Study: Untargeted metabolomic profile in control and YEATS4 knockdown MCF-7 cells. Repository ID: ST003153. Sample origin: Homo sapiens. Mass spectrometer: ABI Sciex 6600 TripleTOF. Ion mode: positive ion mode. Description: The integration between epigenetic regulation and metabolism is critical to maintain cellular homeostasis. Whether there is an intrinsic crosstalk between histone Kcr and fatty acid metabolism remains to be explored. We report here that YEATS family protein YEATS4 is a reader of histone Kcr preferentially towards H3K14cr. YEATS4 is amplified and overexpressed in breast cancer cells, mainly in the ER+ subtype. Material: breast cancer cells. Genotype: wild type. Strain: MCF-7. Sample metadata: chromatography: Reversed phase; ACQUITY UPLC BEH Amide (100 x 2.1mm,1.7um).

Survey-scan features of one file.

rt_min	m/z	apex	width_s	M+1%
6.34	714.397	3.0e3	4	-
6.34	217.115	3.0e3	90	-
6.34	369.228	2.5e3	9	35
6.34	715.238	2.3e3	3	-
6.34	536.181	1.7e3	6	-
6.34	517.274	1.6e3	5	-
6.34	469.099	1.4e3	6	-
6.34	489.214	1.3e3	4	-
6.35	358.140	8.4e3	2	20
6.35	360.162	4.9e3	6	-
6.35	399.160	2.8e3	15	-
6.35	707.252	2.7e3	3	-
6.35	462.200	1.7e3	3	-
6.35	218.005	1.6e3	8	-
6.35	370.026	1.4e3	8	-
6.35	573.836	1.3e3	4	-
6.36	288.130	4.6e3	11	-
6.36	373.224	2.5e3	7	29
6.36	131.965	2.3e3	20	-
6.36	1021.590	1.6e3	6	100
6.36	626.269	1.3e3	3	-
6.36	333.227	1.3e3	5	-
6.37	355.025	9.0e3	3	-
6.37	385.144	5.3e3	26	-
6.37	321.134	4.4e3	4	-
6.37	610.294	3.6e3	4	-
6.37	103.958	3.4e3	22	-
6.37	588.311	1.7e3	6	-
6.37	262.061	1.6e3	16	-
6.37	346.173	1.5e3	4	-
6.37	327.021	1.4e3	37	-
6.37	609.243	1.3e3	8	-
6.38	357.021	3.8e3	3	-
6.38	284.172	3.3e3	8	-
6.38	324.129	3.1e3	4	-
6.38	367.081	1.7e3	11	-
6.38	323.159	1.5e3	4	-
6.39	474.191	1.2e4	3	-
6.39	123.059	7.8e3	28	-
6.39	459.188	7.6e3	3	22
